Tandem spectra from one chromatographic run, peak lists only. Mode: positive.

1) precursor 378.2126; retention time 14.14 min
97.018:30 99.040:41 115.134:29 123.016:26 157.132:45 318.265:25 320.041:16 343.219:25 360.312:100 361.203:76

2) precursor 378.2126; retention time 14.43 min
97.055:32 99.058:38 111.132:19 113.111:30 115.080:31 141.033:23 157.025:30 318.131:24 360.236:85 361.161:100

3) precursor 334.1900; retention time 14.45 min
99.006:21 101.089:29 113.130:20 115.155:22 169.169:21 171.073:25 215.228:20 299.251:26 316.266:68 317.152:100

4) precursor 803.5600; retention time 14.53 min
219.121:100 220.108:79 221.102:16 413.314:7 673.440:6 729.545:7 730.438:13 784.842:13 785.841:31 786.532:60

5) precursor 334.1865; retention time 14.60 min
97.053:34 101.121:23 113.114:24 115.109:29 157.135:19 169.180:18 171.139:23 215.164:32 316.279:46 317.175:100

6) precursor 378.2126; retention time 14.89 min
97.037:47 99.041:48 113.062:29 115.035:34 157.148:48 248.185:31 318.146:34 343.248:27 360.250:100 361.176:94

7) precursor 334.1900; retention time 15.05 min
97.086:24 99.122:20 101.107:23 115.111:19 157.127:20 169.156:23 171.000:17 215.233:24 316.204:75 317.222:100

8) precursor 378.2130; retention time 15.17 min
97.116:29 99.012:55 113.028:37 115.114:51 123.140:27 157.140:46 248.172:36 359.311:25 360.265:91 361.194:100

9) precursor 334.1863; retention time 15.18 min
97.054:20 101.117:27 113.028:19 115.133:25 169.110:26 171.194:26 215.209:32 299.146:20 316.232:72 317.189:100

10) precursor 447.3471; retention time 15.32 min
85.104:39 99.045:31 141.105:100 142.121:51 289.129:60 290.117:91 307.133:27 308.166:49 431.236:32 447.343:52

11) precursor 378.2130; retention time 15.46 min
97.057:31 99.128:56 113.082:32 115.095:43 141.117:27 157.097:39 248.285:33 360.261:100 361.137:88 369.222:25

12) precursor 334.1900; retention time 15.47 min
97.132:19 101.128:22 149.067:13 157.117:18 167.151:17 171.146:24 215.208:15 299.312:15 316.225:63 317.183:100

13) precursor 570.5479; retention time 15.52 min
135.074:1 149.122:1 225.191:4 254.296:2 271.258:1 272.279:10 328.329:2 552.511:1 553.397:4 570.548:100

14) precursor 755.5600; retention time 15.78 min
184.074:96 185.077:12 272.297:4 570.548:100

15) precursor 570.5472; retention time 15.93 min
135.097:7 137.119:5 225.190:48 254.282:17 272.279:100 328.310:17 496.538:17 553.384:7

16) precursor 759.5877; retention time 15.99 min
281.062:45 429.178:47 503.006:43 504.125:57 505.212:40 699.619:53 700.563:78 701.605:81 741.747:100 742.582:51

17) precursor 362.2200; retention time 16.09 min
99.099:16 101.107:10 113.098:15 115.037:10 123.104:8 157.031:12 243.201:8 302.024:8 327.246:17 345.167:100

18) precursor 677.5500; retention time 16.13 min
184.038:100 185.024:32 186.042:14 617.413:3 658.756:3 659.607:15 677.546:21

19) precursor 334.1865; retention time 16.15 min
99.082:16 113.098:18 115.132:20 157.111:19 169.086:30 171.113:17 215.261:25 299.205:23 316.214:59 317.160:100

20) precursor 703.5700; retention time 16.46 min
184.034:100 185.040:26 186.055:9 684.606:7 685.620:14 703.567:5

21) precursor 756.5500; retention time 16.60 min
184.067:100 185.048:21 186.039:7

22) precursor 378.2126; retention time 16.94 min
97.085:27 99.112:46 113.052:21 115.065:21 141.137:17 157.044:30 248.168:20 318.257:20 360.167:100 361.130:67

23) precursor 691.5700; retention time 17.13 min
125.000:4 184.074:100 185.077:27 186.078:11

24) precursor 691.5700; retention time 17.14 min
184.030:100 185.034:27 186.015:9 592.724:5 593.597:8 672.618:5 673.667:11

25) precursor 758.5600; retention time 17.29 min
184.042:100 185.030:24 186.024:8 758.557:5

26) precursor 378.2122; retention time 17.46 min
97.032:28 99.102:40 113.123:27 115.104:27 157.026:35 248.157:22 318.198:25 343.302:23 360.363:100 361.281:58

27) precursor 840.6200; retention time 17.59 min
502.361:8 654.609:6 655.581:29 657.593:7 779.427:5 780.803:12 781.580:16 782.605:100 804.664:7 822.728:6

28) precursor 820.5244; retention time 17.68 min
162.956:100 184.074:12 319.195:6 542.292:3 599.505:18 637.463:4 761.451:50 820.520:21

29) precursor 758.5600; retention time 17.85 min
184.024:100 185.019:23 186.013:8

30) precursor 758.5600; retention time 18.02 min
184.042:100 185.043:23 186.043:7

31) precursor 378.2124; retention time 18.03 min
97.112:25 99.079:33 113.044:23 115.132:22 123.135:20 157.147:28 318.256:27 343.148:25 360.284:100 361.283:78

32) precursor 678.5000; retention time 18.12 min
535.536:11 536.587:18 537.470:100

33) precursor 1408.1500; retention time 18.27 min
703.799:90 704.661:100 705.596:21 717.684:3 718.668:4 886.815:58 887.746:82 888.684:19

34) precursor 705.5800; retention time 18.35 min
125.000:4 184.074:100 185.077:26 186.078:10

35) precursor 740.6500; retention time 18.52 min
184.071:100 185.054:25 186.062:8 710.827:14 722.715:14 740.659:7

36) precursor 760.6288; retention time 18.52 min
146.982:11 184.074:7 577.564:100 578.568:12 701.557:49 702.562:6 760.631:4

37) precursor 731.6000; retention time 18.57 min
184.074:100 185.077:25 186.078:10

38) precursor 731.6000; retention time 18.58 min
184.090:100 185.043:25 186.025:10 713.634:18

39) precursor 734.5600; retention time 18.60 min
184.080:100 185.056:27 186.038:11

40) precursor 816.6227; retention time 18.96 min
184.120:7 526.463:3 631.615:17 675.557:16 757.569:6 758.641:100

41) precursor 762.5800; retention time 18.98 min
125.000:5 184.074:100 185.077:42 186.078:41 187.081:10

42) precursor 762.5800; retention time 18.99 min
184.096:100 185.051:47 186.059:49 187.040:14

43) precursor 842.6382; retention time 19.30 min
146.982:35 184.074:62 513.239:4 637.521:17 659.502:100 783.492:18

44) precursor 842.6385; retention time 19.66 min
184.121:21 462.475:3 550.509:4 657.681:10 782.660:13 783.643:100 784.674:64

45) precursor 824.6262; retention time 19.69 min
162.956:25 164.954:19 184.074:100 185.076:10 198.089:9 283.262:9 318.373:9 603.534:8 641.571:14 765.473:20

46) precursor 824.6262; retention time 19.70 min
641.522:5 764.572:11 765.526:100 766.629:16 806.705:3 824.627:11

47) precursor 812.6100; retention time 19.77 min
184.068:100 185.039:18

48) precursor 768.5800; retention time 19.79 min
184.077:100 185.082:20 186.093:6 526.375:3 527.382:7 528.356:4 709.589:4

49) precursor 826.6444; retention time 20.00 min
184.095:20 462.402:29 464.348:22 641.497:15 764.603:18 767.376:100 768.642:60 794.695:18 797.078:37 808.827:21

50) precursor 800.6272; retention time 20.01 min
184.045:100 185.041:19 186.070:6 464.375:25 465.486:7 490.448:12 741.601:11 742.702:17 770.995:23 771.685:15

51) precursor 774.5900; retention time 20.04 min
184.075:100 185.059:20 186.083:5 390.305:10 649.623:5 650.623:5 730.610:4 745.227:4

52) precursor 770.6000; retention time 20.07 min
184.070:100 185.038:22 186.058:5

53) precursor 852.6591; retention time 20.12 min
283.306:12 490.406:32 711.803:11 735.674:24 792.481:20 793.577:100 794.717:99 816.802:11 817.784:11 834.849:30

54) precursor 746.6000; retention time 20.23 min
184.077:88 185.056:19 186.062:5 386.251:6 481.313:4 605.582:17 623.575:8 703.574:100

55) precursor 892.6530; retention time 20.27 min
760.662:18 761.661:86 833.446:8 834.690:100 874.725:6 875.737:4

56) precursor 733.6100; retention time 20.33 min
184.101:100 185.070:28 186.115:10 715.715:16

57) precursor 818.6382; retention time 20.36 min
184.054:34 504.459:3 675.771:4 689.827:6 758.651:10 759.673:64 760.758:100 801.832:3

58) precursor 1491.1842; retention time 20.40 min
731.670:47 745.675:3 760.628:65 774.662:8 943.689:100

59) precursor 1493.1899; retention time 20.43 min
731.657:34 732.689:47 733.660:23 760.670:43 761.653:63 762.670:37 775.719:6 943.744:54 944.748:100 945.721:60

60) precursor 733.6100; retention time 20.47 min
184.074:100 185.077:25 186.078:11

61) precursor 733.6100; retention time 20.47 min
184.044:100 185.083:31 186.063:13 715.694:19

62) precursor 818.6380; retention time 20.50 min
184.034:13 633.698:5 677.648:4 759.507:14 760.672:100 818.647:7

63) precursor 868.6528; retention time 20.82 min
502.378:24 506.512:8 584.388:9 683.821:5 808.767:32 809.679:31 810.724:100 850.633:3

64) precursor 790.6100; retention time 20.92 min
125.000:4 184.074:100 185.077:40 186.078:38 187.081:8

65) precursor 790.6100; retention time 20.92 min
184.094:100 185.053:46 186.054:39 187.020:9

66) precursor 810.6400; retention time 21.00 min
146.982:23 184.074:100 185.077:5 604.539:9 605.543:5 625.518:5 626.521:28 627.525:14 750.514:17 751.517:11

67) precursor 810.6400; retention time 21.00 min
184.048:20 626.615:12 627.594:6 749.797:12 750.626:100 751.578:46

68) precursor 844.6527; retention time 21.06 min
184.106:6 785.589:20 786.746:100

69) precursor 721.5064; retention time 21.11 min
184.047:100 185.085:14 280.352:7 283.166:12 575.631:12 597.603:21 598.676:11 663.571:15 703.623:15 704.679:10

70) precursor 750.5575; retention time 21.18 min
184.039:100 185.013:25 364.362:16 390.375:24 392.353:9 625.594:75 626.569:68 663.465:24 706.706:12 732.654:10

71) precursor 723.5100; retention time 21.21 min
184.161:17 185.203:14 598.653:28 599.735:29 625.584:68 663.588:46 664.563:100 704.701:14 705.555:66 706.557:45

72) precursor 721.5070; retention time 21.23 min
184.074:100 185.077:32 186.078:18

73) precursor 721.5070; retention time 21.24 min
184.047:100 185.056:26 186.114:15 480.327:4 703.640:5

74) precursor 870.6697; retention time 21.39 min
184.069:9 811.733:22 812.761:100

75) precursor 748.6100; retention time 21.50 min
184.054:100 185.024:18 186.052:4

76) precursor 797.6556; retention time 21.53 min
184.071:100 185.051:5 737.664:3 738.699:3 779.765:15

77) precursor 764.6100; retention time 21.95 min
184.067:100 185.054:21 186.059:4 764.608:8

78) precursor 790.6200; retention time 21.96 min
184.103:100 185.020:16 747.518:14

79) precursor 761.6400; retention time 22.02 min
184.069:100 185.073:26 186.083:8 743.788:20 761.645:5

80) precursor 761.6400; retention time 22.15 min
184.042:100 185.034:28 186.045:10 742.659:4 743.654:18

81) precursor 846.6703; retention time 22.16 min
125.000:4 137.133:4 140.858:3 146.982:26 184.074:100 641.587:15 663.572:25 787.562:34

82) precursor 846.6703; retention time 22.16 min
184.041:5 661.695:19 663.704:4 787.686:100 788.770:36 816.571:15 828.872:4 837.277:4

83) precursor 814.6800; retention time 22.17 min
184.094:100 185.032:21 186.022:10 795.715:20 796.714:4

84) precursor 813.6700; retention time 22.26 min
184.042:100 185.068:20 186.057:6 794.748:14 795.717:15

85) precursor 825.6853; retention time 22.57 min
184.070:100 765.697:9 766.687:15 795.560:4 796.475:3 807.792:19

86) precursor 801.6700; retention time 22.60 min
184.041:100 185.029:17 782.715:18 783.711:8

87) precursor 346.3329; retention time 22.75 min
95.128:7 97.130:8 121.083:15 135.125:18 149.128:12 163.094:5 253.304:7 271.322:13 272.326:100 328.381:9

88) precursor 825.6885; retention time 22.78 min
184.057:100 765.747:10 766.700:34 807.759:22

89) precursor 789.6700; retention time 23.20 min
184.098:100 185.060:17 770.705:16 771.724:7

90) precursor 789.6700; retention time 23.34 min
184.043:100 185.043:22 186.043:5 770.691:12 771.699:13

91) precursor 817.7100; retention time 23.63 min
184.088:100 185.040:26 186.074:10 774.662:5 798.828:3 799.805:17

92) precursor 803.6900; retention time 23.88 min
184.052:100 185.030:16 784.699:13 785.713:8

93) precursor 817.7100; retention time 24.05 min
184.085:100 185.042:25 186.052:10 671.733:18 692.660:5 693.717:36 799.842:29

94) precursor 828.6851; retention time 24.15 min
184.062:100 768.754:11 769.693:5 799.144:9 799.844:5 811.734:4

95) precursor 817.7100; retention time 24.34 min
184.059:100 185.068:26 186.077:11 799.781:28

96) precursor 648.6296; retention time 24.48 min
630.648:100 631.398:10 648.635:51

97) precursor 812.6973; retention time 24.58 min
125.000:5 184.074:100 185.078:7 753.748:4 754.749:3

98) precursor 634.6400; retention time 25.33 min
252.269:11 253.273:12 264.269:77 265.272:100 266.275:29 282.280:19 283.283:24 284.286:7 616.637:12 634.645:6

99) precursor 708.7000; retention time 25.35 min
409.372:8 411.327:12 632.684:29 648.477:12 649.468:9 650.635:57 663.480:19 673.531:9 690.582:100 691.542:43

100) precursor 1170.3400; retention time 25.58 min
996.081:33 1037.679:18 1081.955:23 1107.785:21 1110.107:85 1111.443:25 1134.099:24 1135.113:32 1152.145:59 1152.912:100

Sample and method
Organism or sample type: Homo sapiens
Acquired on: LTQ Velos ETD
Preparation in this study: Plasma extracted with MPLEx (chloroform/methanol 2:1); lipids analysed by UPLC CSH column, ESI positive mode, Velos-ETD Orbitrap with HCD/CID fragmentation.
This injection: material: blood plasma; method: LC-MS/MS lipidomics, positive mode
Study: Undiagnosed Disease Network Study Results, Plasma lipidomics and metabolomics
